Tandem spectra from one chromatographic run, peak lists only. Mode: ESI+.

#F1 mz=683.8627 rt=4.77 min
86.0972 36
120.0817 93
136.0760 33
182.0797 33
293.1626 20
295.1641 45
371.1902 73
371.6926 42
403.1779 28
406.7102 100
407.2057 38
480.2425 43
480.7420 25
613.3134 33

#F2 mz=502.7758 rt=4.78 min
86.0945 7
91.0558 7
120.0807 9
132.1031 7
136.0753 100
137.0783 10
171.1481 9
183.1485 18
193.0977 9
211.1431 11
249.1571 13
264.1302 13
334.1818 7
339.2008 17

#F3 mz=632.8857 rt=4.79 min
86.0976 61
183.1510 49
185.1646 100
211.1431 24
213.1609 55
228.1362 25
231.1699 54
376.2191 29
399.2505 25
461.2679 66
461.7727 40
469.2569 28
517.8145 35
582.3427 25

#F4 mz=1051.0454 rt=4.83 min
157.1338 44
244.0929 44
299.1711 57
389.1813 58
428.2144 82
541.3000 51
928.4996 44
955.5189 100
956.0198 93
956.5193 46
957.0219 28
1037.0509 35
1037.5497 38
1051.0460 30

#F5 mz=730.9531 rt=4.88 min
169.1331 100
183.1485 20
197.1283 76
211.1440 16
231.1711 22
310.2125 17
510.8027 24
511.3044 18
559.3291 28
559.8324 18
615.8738 33
616.3735 24
672.4093 19
730.9548 46

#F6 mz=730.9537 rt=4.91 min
169.1331 100
183.1476 21
197.1281 80
231.1695 27
310.2115 21
510.8009 21
511.3053 29
559.3262 23
559.8332 25
615.8701 36
616.3768 31
672.4162 28
672.9207 17
730.9540 45

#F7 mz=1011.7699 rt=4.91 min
136.0769 47
183.1494 36
233.1275 38
244.0949 32
261.1225 30
389.1817 70
428.2141 43
654.8679 28
655.3688 32
772.3983 100
773.4013 36
886.4406 76
887.4477 33
999.5226 48

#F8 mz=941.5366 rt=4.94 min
136.0750 63
181.0972 44
197.1284 22
231.1711 21
275.1035 28
292.1307 100
421.1723 90
422.1774 18
441.3080 46
730.3705 28
730.9528 26
731.4562 20
826.4480 25
941.5340 93

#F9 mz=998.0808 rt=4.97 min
249.1600 22
258.1077 44
277.1553 20
405.2138 51
441.3083 31
534.2563 61
535.2608 16
730.9523 17
731.4546 16
843.4634 20
882.4978 18
883.0012 17
939.5413 15
998.0787 100

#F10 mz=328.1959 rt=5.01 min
110.0277 5
203.1444 12
204.1466 2
219.1757 100
220.1786 15
221.1851 1

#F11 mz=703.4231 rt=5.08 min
86.0979 66
136.0775 87
169.1347 26
181.0990 31
183.1504 37
199.1824 73
227.1773 93
231.1723 100
258.1101 33
292.1322 81
390.2379 25
421.1740 46
518.3021 25
647.3472 63

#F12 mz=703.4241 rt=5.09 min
86.0983 73
136.0774 100
169.1352 28
181.0989 37
183.1516 30
199.1828 85
227.1779 97
231.1732 94
258.1111 30
292.1332 73
390.2433 29
421.1776 50
518.3049 25
647.3481 54

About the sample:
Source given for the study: food metagenome
Acquired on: maXis
Preparation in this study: Standard ethanol extraction of liquid foods; C18 reversed-phase UHPLC on a Bruker maXis Impact, positive polarity data-dependent MS/MS.
Study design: Untargeted LC-MS/MS metabolomics of non-fermented liquid foods and beverages such as sauces, juices, milks and sodas, from the Global FoodOmics project. Samples are ethanol extracts of diverse food items, with blanks and a standard mix as controls.
Method: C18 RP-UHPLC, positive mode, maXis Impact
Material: Infant_formula_NFS
Extract: ethanol
Project: GFOP - Food - Plate8 normalLQ
Accession: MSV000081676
